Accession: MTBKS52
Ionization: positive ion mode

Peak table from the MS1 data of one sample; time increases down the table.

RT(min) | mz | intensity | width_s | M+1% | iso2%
12.69 | 113.967 | 3.5e1 | 12 | - | -
12.69 | 115.965 | 2.8e1 | 12 | - | -
12.70 | 117.963 | 1.2e1 | 4 | - | -
12.70 | 110.522 | 8.1e0 | 9 | - | -
12.71 | 115.968 | 2.6e1 | 14 | - | -
12.71 | 407.337 | 1.1e1 | 9 | - | -
12.71 | 126.963 | 6.1e0 | 4 | - | -
12.72 | 102.507 | 3.0e0 | 5 | - | -
12.73 | 438.397 | 7.9e0 | 5 | - | -
12.73 | 149.953 | 7.1e0 | 4 | - | -
12.73 | 363.295 | 6.1e0 | 4 | - | -
12.73 | 101.006 | 1.2e1 | 6 | - | -
12.73 | 301.150 | 1.0e1 | 3 | - | -
12.73 | 101.962 | 4.1e0 | 5 | - | -
12.74 | 243.890 | 2.7e1 | 4 | - | -
12.74 | 385.296 | 1.7e1 | 5 | - | -
12.74 | 144.983 | 1.5e1 | 4 | - | -
12.74 | 109.022 | 7.1e0 | 4 | - | -
12.74 | 111.970 | 4.8e0 | 5 | - | -
12.74 | 435.381 | 3.0e0 | 4 | - | -
12.75 | 489.261 | 4.1e0 | 4 | - | -
12.76 | 223.987 | 1.8e1 | 4 | - | -
12.76 | 468.393 | 1.6e1 | 7 | - | -
12.76 | 108.962 | 4.1e0 | 7 | - | -
12.77 | 340.361 | 2.2e1 | 9 | - | -
12.79 | 100.014 | 1.7e1 | 10 | - | -
12.79 | 140.955 | 1.5e1 | 7 | - | -
12.80 | 142.987 | 1.5e1 | 3 | - | -
12.80 | 124.961 | 7.1e0 | 6 | - | -
12.80 | 130.007 | 6.1e0 | 4 | - | -
12.80 | 122.966 | 4.1e0 | 5 | - | -
12.81 | 141.989 | 2.6e1 | 5 | - | -
12.81 | 101.966 | 7.1e0 | 4 | - | -
12.81 | 102.123 | 6.2e0 | 4 | - | -
12.81 | 155.986 | 5.1e0 | 5 | - | -
12.81 | 285.915 | 4.1e0 | 4 | - | -
12.81 | 146.981 | 4.1e0 | 5 | - | -
12.82 | 110.019 | 3.8e1 | 50 | - | -
12.82 | 145.955 | 1.6e1 | 5 | - | -
12.83 | 140.998 | 3.0e1 | 5 | - | -
12.83 | 424.367 | 1.0e1 | 4 | - | -
12.84 | 429.323 | 3.4e1 | 5 | - | -
12.84 | 241.889 | 2.6e1 | 5 | - | -
12.84 | 363.314 | 1.5e1 | 4 | - | -
12.84 | 195.994 | 8.0e0 | 5 | - | -
12.84 | 109.019 | 3.0e0 | 3 | - | -
12.85 | 154.966 | 1.9e1 | 6 | - | -
12.85 | 169.978 | 8.1e0 | 5 | - | -
12.86 | 243.886 | 2.0e1 | 5 | - | -
12.86 | 495.381 | 3.0e0 | 4 | - | -
12.88 | 117.962 | 1.8e1 | 5 | - | -
12.88 | 125.970 | 1.2e1 | 5 | - | -
12.88 | 102.028 | 4.1e0 | 5 | - | -
12.89 | 130.968 | 1.3e1 | 7 | - | -
12.89 | 156.986 | 1.0e1 | 5 | - | -
12.89 | 614.476 | 3.0e0 | 5 | - | -
12.90 | 112.519 | 2.8e1 | 22 | - | -
12.90 | 108.965 | 7.1e0 | 7 | - | -
12.90 | 113.521 | 6.1e0 | 4 | - | -
12.90 | 149.468 | 3.0e0 | 4 | - | -
12.91 | 112.516 | 2.3e1 | 5 | - | -
12.91 | 240.889 | 3.0e0 | 3 | - | -
12.92 | 144.987 | 8.1e0 | 5 | - | -
12.92 | 112.087 | 4.7e0 | 5 | - | -
12.92 | 319.284 | 3.0e0 | 5 | - | -
12.92 | 597.435 | 2.0e0 | 3 | - | -
12.93 | 284.914 | 1.3e1 | 2 | - | -
12.93 | 101.069 | 1.2e1 | 5 | - | -
12.93 | 113.097 | 4.1e0 | 5 | - | -
12.93 | 100.961 | 4.1e0 | 3 | - | -
12.94 | 122.958 | 2.0e0 | 4 | - | -
12.95 | 115.965 | 2.7e1 | 9 | - | -
12.95 | 340.362 | 1.5e1 | 5 | - | -
12.95 | 363.304 | 9.1e0 | 6 | - | -
12.95 | 438.386 | 7.3e0 | 8 | - | -
12.95 | 239.883 | 4.1e0 | 3 | - | -
12.95 | 391.798 | 3.0e0 | 4 | - | -
12.95 | 100.955 | 5.1e0 | 5 | - | -
12.95 | 509.443 | 2.0e0 | 4 | - | -
12.96 | 169.980 | 8.1e0 | 3 | - | -
12.96 | 489.250 | 3.0e0 | 4 | - | -
12.97 | 158.004 | 1.1e1 | 5 | - | -
12.97 | 195.998 | 9.1e0 | 4 | - | -
12.97 | 102.093 | 5.1e0 | 3 | - | -
12.98 | 141.989 | 2.9e1 | 4 | - | -
12.98 | 165.987 | 2.1e1 | 13 | - | -
12.98 | 124.959 | 8.1e0 | 6 | - | -
12.98 | 102.131 | 5.8e0 | 6 | - | -
12.99 | 163.992 | 1.0e1 | 12 | - | -
12.99 | 108.955 | 4.1e0 | 4 | - | -
13.00 | 186.974 | 3.7e1 | 8 | - | -
13.00 | 243.885 | 2.3e1 | 8 | - | -
13.00 | 337.274 | 1.9e1 | 7 | - | -
13.01 | 113.966 | 3.3e1 | 21 | - | -
13.01 | 245.878 | 2.2e1 | 5 | - | -
13.01 | 156.996 | 1.2e1 | 5 | - | -
13.01 | 137.966 | 1.6e1 | 8 | - | -
13.01 | 112.970 | 7.4e0 | 4 | - | -
13.01 | 119.968 | 2.0e0 | 5 | - | -
13.02 | 571.473 | 4.1e0 | 5 | - | -
